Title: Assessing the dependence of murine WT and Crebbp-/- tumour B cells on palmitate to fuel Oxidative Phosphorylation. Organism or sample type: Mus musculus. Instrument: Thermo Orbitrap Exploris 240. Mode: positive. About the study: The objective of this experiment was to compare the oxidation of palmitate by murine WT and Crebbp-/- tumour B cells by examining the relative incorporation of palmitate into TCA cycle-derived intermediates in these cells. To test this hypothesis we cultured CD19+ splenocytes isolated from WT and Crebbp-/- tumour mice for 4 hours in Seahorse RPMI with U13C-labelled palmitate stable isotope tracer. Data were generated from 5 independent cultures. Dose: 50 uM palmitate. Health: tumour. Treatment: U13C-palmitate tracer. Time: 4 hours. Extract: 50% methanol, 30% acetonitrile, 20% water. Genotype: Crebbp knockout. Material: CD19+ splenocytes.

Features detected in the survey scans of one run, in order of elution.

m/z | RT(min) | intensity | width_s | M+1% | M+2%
339.170 | 0.13 | 9.8e4 | 8 | - | -
186.124 | 0.15 | 6.3e5 | 10 | - | -
212.089 | 0.18 | 2.7e5 | 24 | - | -
194.085 | 0.19 | 9.7e5 | 6 | - | -
98.071 | 0.21 | 3.9e5 | 4 | - | -
103.087 | 0.21 | 3.2e5 | 4 | - | -
124.087 | 0.21 | 1.5e5 | 5 | - | -
98.071 | 0.29 | 9.8e5 | 4 | - | -
103.087 | 0.29 | 6.7e5 | 4 | - | -
124.087 | 0.29 | 5.0e5 | 7 | - | -
110.071 | 0.29 | 8.5e4 | 9 | - | -
171.116 | 0.30 | 6.3e4 | 9 | - | -
215.094 | 0.33 | 1.2e5 | 10 | - | -
213.101 | 0.40 | 9.3e4 | 22 | - | -
85.076 | 0.44 | 6.5e5 | 7 | - | -
103.087 | 0.44 | 5.0e5 | 4 | - | -
212.089 | 0.47 | 2.9e5 | 34 | - | -
103.087 | 0.51 | 2.0e5 | 5 | - | -
194.085 | 0.52 | 9.8e5 | 12 | - | -
186.124 | 0.57 | 6.4e5 | 16 | - | -
186.124 | 0.65 | 6.2e5 | 5 | - | -
212.089 | 0.69 | 3.2e5 | 23 | - | -
194.085 | 0.74 | 9.8e5 | 9 | - | -
215.094 | 0.77 | 1.4e5 | 22 | - | -
183.194 | 0.82 | 1.0e5 | 41 | - | -
182.190 | 0.88 | 7.6e5 | 29 | - | -
186.124 | 0.90 | 6.2e5 | 17 | - | -
215.094 | 0.93 | 1.4e5 | 9 | - | -
182.190 | 1.01 | 7.5e5 | 17 | - | -
212.088 | 1.01 | 3.1e5 | 20 | - | -
212.089 | 1.13 | 4.0e5 | 13 | - | -
212.104 | 1.13 | 1.9e5 | 13 | - | -
212.106 | 1.13 | 8.0e4 | 10 | - | -
250.210 | 1.15 | 5.6e4 | 16 | - | -
280.121 | 1.16 | 4.1e5 | 8 | - | -
794.590 | 1.16 | 3.2e5 | 3 | - | -
422.185 | 1.16 | 2.1e5 | 6 | - | -
213.092 | 1.16 | 1.8e5 | 10 | - | -
380.174 | 1.16 | 1.6e5 | 6 | - | -
336.148 | 1.16 | 1.4e5 | 6 | - | -
421.200 | 1.16 | 1.3e5 | 5 | - | -
410.184 | 1.16 | 1.2e5 | 4 | - | -
196.080 | 1.16 | 1.1e5 | 4 | - | -
771.516 | 1.16 | 1.1e5 | 5 | - | -
615.262 | 1.16 | 1.0e5 | 5 | - | -
244.133 | 1.16 | 1.0e5 | 6 | - | -
251.091 | 1.16 | 5.4e4 | 15 | - | -
782.613 | 1.18 | 8.5e5 | 5 | 30 | -
792.575 | 1.18 | 7.5e5 | 5 | 52 | -
577.519 | 1.18 | 4.0e5 | 7 | 51 | -
816.576 | 1.18 | 3.7e5 | 4 | 41 | -
800.674 | 1.18 | 3.4e5 | 5 | - | -
798.667 | 1.18 | 2.5e5 | 4 | - | -
852.597 | 1.18 | 2.5e5 | 6 | - | -
885.549 | 1.18 | 2.1e5 | 5 | - | -
505.222 | 1.18 | 2.0e5 | 6 | - | -
339.289 | 1.18 | 1.3e5 | 5 | - | -
396.169 | 1.18 | 1.2e5 | 5 | - | -
603.535 | 1.18 | 1.0e5 | 4 | - | -
834.529 | 1.19 | 6.5e5 | 6 | 50 | -
784.513 | 1.19 | 3.4e5 | 13 | 48 | -
92.950 | 1.19 | 3.1e5 | 7 | - | -
864.575 | 1.19 | 2.0e5 | 3 | - | -
828.598 | 1.19 | 1.8e5 | 5 | - | -
862.559 | 1.19 | 1.7e5 | 5 | - | -
599.504 | 1.19 | 1.7e5 | 5 | - | -
859.533 | 1.19 | 1.5e5 | 5 | - | -
852.560 | 1.19 | 1.4e5 | 4 | - | -
825.570 | 1.19 | 1.0e5 | 4 | - | -
808.514 | 1.21 | 1.3e6 | 7 | 47 | -
762.528 | 1.21 | 1.0e6 | 8 | 46 | -
84.286 | 1.21 | 8.5e5 | 5 | - | -
86.952 | 1.21 | 8.0e5 | 4 | - | -
627.535 | 1.21 | 7.7e5 | 7 | 50 | -
810.530 | 1.21 | 6.4e5 | 7 | 44 | -
89.842 | 1.21 | 5.4e5 | 16 | - | -
887.565 | 1.21 | 4.7e5 | 7 | 47 | -
880.591 | 1.21 | 4.2e5 | 9 | 64 | -
88.062 | 1.21 | 1.7e5 | 4 | - | -
890.576 | 1.21 | 1.5e5 | 7 | - | -
87.616 | 1.21 | 1.3e5 | 5 | - | -
670.468 | 1.22 | 1.0e6 | 8 | 42 | -
756.578 | 1.22 | 7.6e5 | 16 | - | -
698.499 | 1.22 | 6.4e5 | 7 | 43 | -
768.613 | 1.22 | 5.7e5 | 9 | 48 | -
788.523 | 1.22 | 5.7e5 | 10 | 48 | -
760.514 | 1.22 | 5.2e5 | 8 | 52 | -
892.614 | 1.22 | 4.9e5 | 7 | 34 | -
425.775 | 1.22 | 4.5e5 | 13 | - | -
786.529 | 1.22 | 4.2e5 | 9 | 58 | -
83.170 | 1.22 | 4.0e5 | 14 | - | -
662.572 | 1.22 | 3.6e5 | 13 | - | -
816.554 | 1.22 | 3.1e5 | 8 | - | -
630.567 | 1.22 | 2.6e5 | 6 | - | -
460.294 | 1.22 | 2.4e5 | 10 | - | -
71.038 | 1.22 | 2.4e5 | 10 | - | -
822.529 | 1.22 | 1.6e5 | 5 | - | -
84.621 | 1.24 | 1.3e6 | 4 | - | -
72.704 | 1.24 | 1.1e6 | 9 | - | -
536.166 | 1.24 | 1.1e6 | 13 | 49 | 30
